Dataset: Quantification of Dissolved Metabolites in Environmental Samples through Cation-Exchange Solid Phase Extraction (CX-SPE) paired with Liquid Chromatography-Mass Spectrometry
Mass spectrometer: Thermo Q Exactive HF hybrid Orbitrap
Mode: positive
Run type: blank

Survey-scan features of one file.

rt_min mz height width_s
10.01 191.129 2.7e5 3
10.01 197.103 2.7e5 3
10.01 158.092 2.6e5 3
10.01 162.102 2.6e5 4
10.01 96.045 2.5e5 4
10.01 187.098 2.5e5 3
10.01 143.081 2.5e5 4
10.01 234.135 2.5e5 3
10.01 209.140 2.4e5 3
10.01 180.124 2.4e5 3
10.01 157.097 2.4e5 4
10.01 198.124 2.4e5 4
10.01 153.077 2.4e5 4
10.01 161.082 2.3e5 3
10.01 134.071 2.3e5 5
10.01 173.082 2.3e5 3
10.01 191.093 2.2e5 3
10.01 108.056 2.2e5 5
10.01 137.107 2.2e5 4
10.01 164.082 2.2e5 3
10.01 232.119 2.2e5 4
10.01 218.103 2.1e5 4
10.01 159.113 2.1e5 5
10.01 176.093 2.1e5 5
10.01 199.119 2.1e5 3
10.01 71.061 2.0e5 5
10.01 96.056 2.0e5 4
10.01 146.092 2.0e5 4
10.01 144.077 2.0e5 4
10.01 178.098 2.0e5 3
10.01 160.108 2.0e5 5
10.01 188.093 1.9e5 4
10.01 185.103 1.9e5 3
10.01 209.103 1.9e5 3
10.01 196.108 1.9e5 3
10.01 219.124 1.9e5 3
10.01 152.093 1.9e5 3
10.01 226.122 1.9e5 4
10.01 131.118 1.8e5 3
10.01 187.108 1.8e5 4
10.01 187.119 1.8e5 3
10.01 236.150 1.8e5 3
10.01 182.092 1.8e5 3
10.01 200.139 1.8e5 3
10.01 169.097 1.8e5 4
10.01 171.088 1.8e5 3
10.01 229.119 1.7e5 4
10.01 123.055 1.7e5 5
10.01 195.088 1.7e5 4
10.01 168.069 1.7e5 4
10.01 223.119 1.7e5 3
10.01 132.102 1.7e5 5
10.01 183.088 1.7e5 3
10.01 180.088 1.7e5 3
10.01 155.081 1.7e5 4
10.01 141.066 1.7e5 5
10.01 233.114 1.6e5 4
10.01 89.035 1.6e5 4
10.01 230.140 1.5e5 4
10.01 246.135 1.5e5 5
10.01 173.103 1.5e5 3
10.01 243.135 1.5e5 5
10.01 239.149 1.4e5 4
10.01 194.129 1.4e5 5
10.01 168.077 1.4e5 6
10.01 166.134 1.4e5 4
10.01 142.061 1.4e5 3
10.01 247.130 1.3e5 3
10.01 257.150 1.3e5 4
10.01 135.067 1.3e5 5
10.01 252.145 1.3e5 5
10.15 72.081 2.3e5 129
10.16 100.076 2.0e5 100
10.24 60.045 9.3e5 103
10.26 60.058 4.7e5 70
10.29 130.047 8.2e5 11
10.41 214.099 1.5e5 11
10.43 88.076 1.8e5 348
10.43 161.092 1.4e5 9
10.46 97.076 4.3e5 11
10.78 130.123 2.4e5 270
10.80 87.092 6.6e5 4
10.86 90.055 1.3e5 14
11.02 87.092 6.3e5 6
11.26 62.061 3.3e5 205
11.36 60.058 4.7e5 17
11.36 375.037 3.1e5 19
11.38 353.055 1.8e6 19
11.39 397.019 1.4e5 18
11.52 87.092 8.1e5 5
11.52 73.077 7.4e5 10
11.52 111.092 2.3e5 13
11.75 87.092 9.7e5 4
11.75 73.077 8.6e5 5
11.77 72.081 2.7e5 31
11.92 60.058 4.9e5 21
12.11 278.903 1.3e5 68
12.21 87.092 5.2e5 4
12.28 60.058 5.0e5 40
12.61 87.092 8.6e5 3
12.61 73.077 7.0e5 5
12.61 111.092 2.4e5 5
12.61 102.067 1.4e5 4
12.64 399.127 1.6e5 13
12.67 372.190 9.2e5 12
12.67 60.058 5.1e5 6
12.67 376.142 1.8e5 11
12.69 377.145 1.3e6 11
12.74 167.023 1.8e5 12
12.74 179.035 1.6e5 286
12.76 189.005 3.1e5 13
12.76 173.031 2.5e5 12
12.86 60.058 4.9e5 22
13.12 87.092 1.9e5 22
13.30 60.058 4.7e5 8
13.51 60.058 4.5e5 9
13.61 100.076 2.1e5 221
13.63 60.058 4.8e5 7
13.84 234.918 2.7e5 104
13.97 60.058 5.1e5 19
14.00 128.954 2.4e6 112
14.05 274.910 1.4e5 102
14.07 60.058 4.4e5 5
14.13 144.927 2.4e5 112
14.13 168.946 1.9e5 109
14.17 60.058 4.3e5 5
14.26 87.092 1.8e5 10
14.30 319.107 2.9e5 15
14.31 60.058 5.0e5 8
14.31 246.965 3.2e5 15
14.31 268.946 1.5e5 15
14.31 287.991 1.4e5 15
14.61 156.948 1.4e5 14
14.63 62.061 3.0e5 168
14.72 60.058 5.1e5 19
14.79 117.114 2.8e5 268
14.79 354.026 1.6e5 37
14.82 87.092 2.0e5 6
14.85 215.081 1.1e6 10
14.85 257.932 1.5e5 15
14.87 271.152 1.9e5 20
14.87 137.983 1.9e5 14
14.89 142.938 8.5e5 30
14.89 183.965 1.4e5 27
14.90 60.058 6.0e5 15
14.92 262.888 8.5e5 22
14.93 382.837 3.6e5 19
14.93 220.916 1.3e5 26
14.98 270.148 2.1e6 20
15.00 284.870 2.5e5 35
15.06 164.920 9.3e5 97
15.06 306.852 1.5e5 32
15.08 204.913 2.5e5 112
15.25 60.058 5.3e5 16
15.48 87.092 1.6e5 6
15.54 60.058 5.1e5 8
15.69 60.058 5.3e5 9
15.80 60.058 5.3e5 7
16.13 87.092 1.3e5 12
16.15 60.058 5.7e5 22
16.41 60.058 5.9e5 37
16.74 87.092 2.8e5 4
16.91 60.058 5.1e5 4
17.43 87.092 1.4e5 4
17.70 60.058 5.6e5 8
17.76 60.058 5.0e5 4
18.11 117.114 2.3e5 210
18.18 60.058 5.8e5 48
18.78 60.058 5.3e5 11
18.98 72.081 1.6e5 100
19.06 60.058 5.6e5 10
19.15 87.092 1.3e5 4
19.16 60.058 5.6e5 15
19.37 60.058 5.0e5 7
19.85 60.058 5.5e5 26
19.90 60.058 5.4e5 4
19.97 60.058 5.3e5 4
20.10 60.058 5.8e5 7
20.16 72.081 1.4e5 27
20.28 60.058 5.8e5 14
20.64 72.081 1.4e5 27
20.75 60.064 1.9e6 862
20.75 62.982 3.8e5 390
20.77 60.058 6.0e5 21
20.90 179.035 2.0e5 220
21.24 60.058 5.6e5 17
21.32 60.058 5.5e5 5
21.40 128.954 2.9e6 371
21.40 139.018 3.3e5 380
21.40 97.992 3.0e5 320
21.40 168.946 2.7e5 300
21.40 143.040 1.6e5 218
21.42 144.927 2.3e5 375
21.44 84.056 1.4e5 289
21.45 60.058 5.6e5 10
21.47 274.910 1.9e5 205
21.52 87.092 1.0e7 4
21.52 85.077 7.5e6 3
21.52 111.092 4.6e6 4
21.52 103.087 4.1e6 4
21.52 126.103 3.3e6 4
21.52 97.076 1.9e6 4
21.52 73.077 1.9e6 4
21.52 100.087 1.4e6 4
21.52 142.097 1.2e6 4
21.52 109.076 1.1e6 4
21.52 117.102 1.0e6 4
21.52 70.066 8.4e5 4
21.52 115.087 8.3e5 4
21.52 127.087 8.3e5 4
21.52 113.108 7.8e5 5
21.52 117.066 7.2e5 3
21.52 99.092 7.0e5 4
21.52 116.082 6.7e5 3
21.52 139.098 6.5e5 3
21.52 128.082 6.3e5 4
21.52 89.071 5.8e5 4
21.52 154.097 5.7e5 5
21.52 86.061 5.0e5 5
21.52 129.102 4.9e5 5
21.52 165.114 4.8e5 4
21.52 138.103 4.6e5 4
21.52 136.087 4.3e5 4
21.52 151.098 4.0e5 4
21.52 131.082 3.4e5 4
21.52 101.108 3.4e5 4
21.52 152.082 2.8e5 4
21.52 102.067 2.8e5 4
21.52 144.077 2.5e5 4
21.52 76.040 2.5e5 5
21.52 96.081 2.4e5 4
21.52 156.077 2.2e5 4
21.52 143.082 2.1e5 4
21.52 141.102 2.1e5 5
21.52 76.076 1.9e5 4
21.52 90.055 1.7e5 4
21.52 195.124 1.7e5 6
21.52 123.092 1.6e5 4
21.52 139.086 1.6e5 4
21.52 148.087 1.4e5 4
21.52 86.072 1.3e5 4
21.53 114.103 7.0e5 4
